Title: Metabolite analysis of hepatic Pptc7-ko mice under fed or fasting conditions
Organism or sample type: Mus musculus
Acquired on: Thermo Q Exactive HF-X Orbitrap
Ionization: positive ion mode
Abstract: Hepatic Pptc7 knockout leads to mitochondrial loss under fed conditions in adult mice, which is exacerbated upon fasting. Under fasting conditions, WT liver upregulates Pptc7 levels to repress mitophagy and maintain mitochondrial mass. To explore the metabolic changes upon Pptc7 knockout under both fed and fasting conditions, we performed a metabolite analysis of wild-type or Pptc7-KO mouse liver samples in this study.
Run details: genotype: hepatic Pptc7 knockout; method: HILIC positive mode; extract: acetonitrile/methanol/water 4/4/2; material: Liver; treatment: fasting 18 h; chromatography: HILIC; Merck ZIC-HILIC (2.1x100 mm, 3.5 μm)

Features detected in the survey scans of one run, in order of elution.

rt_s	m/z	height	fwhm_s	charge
489	497.0569	5.7e5	2	-
489	478.3294	5.0e5	3	-
489	682.3265	4.6e5	2	-
489	643.2855	3.5e5	3	-
489	459.2473	3.3e5	3	-
489	526.3067	3.2e5	2	-
489	332.2428	2.7e5	4	-
489	597.2820	2.7e5	3	-
489	778.5355	2.5e5	6	-
489	555.2918	2.5e5	4	-
489	408.2715	2.4e5	3	-
489	426.9872	2.3e5	7	-
489	384.2743	2.6e6	4	1
489	388.3059	2.6e6	5	1
489	516.3056	2.3e6	3	1
489	583.3245	1.1e6	3	1
489	286.2011	8.8e5	5	-
489	344.9844	7.3e5	13	-
489	351.0013	6.9e5	15	-
489	504.3064	4.2e5	3	-
489	623.3170	4.1e5	3	-
489	437.1928	3.9e5	19	-
489	329.0068	3.6e5	14	-
489	410.2892	3.6e5	4	-
489	453.1669	3.5e5	15	1
489	508.3763	3.5e5	3	-
489	135.1210	3.1e5	14	-
489	398.2413	2.7e5	20	-
489	341.3052	2.6e5	3	-
489	366.3366	2.2e5	34	-
490	482.3243	1.9e6	3	1
490	262.9815	1.6e6	15	-
490	130.0976	1.1e6	4	-
490	217.1547	9.3e5	4	1
490	202.9692	6.8e5	65	-
490	125.1075	4.9e5	16	-
490	304.0079	3.4e5	14	-
490	281.9518	2.5e5	12	-
490	228.0218	2.4e5	10	-
491	105.9960	2.3e5	25	-
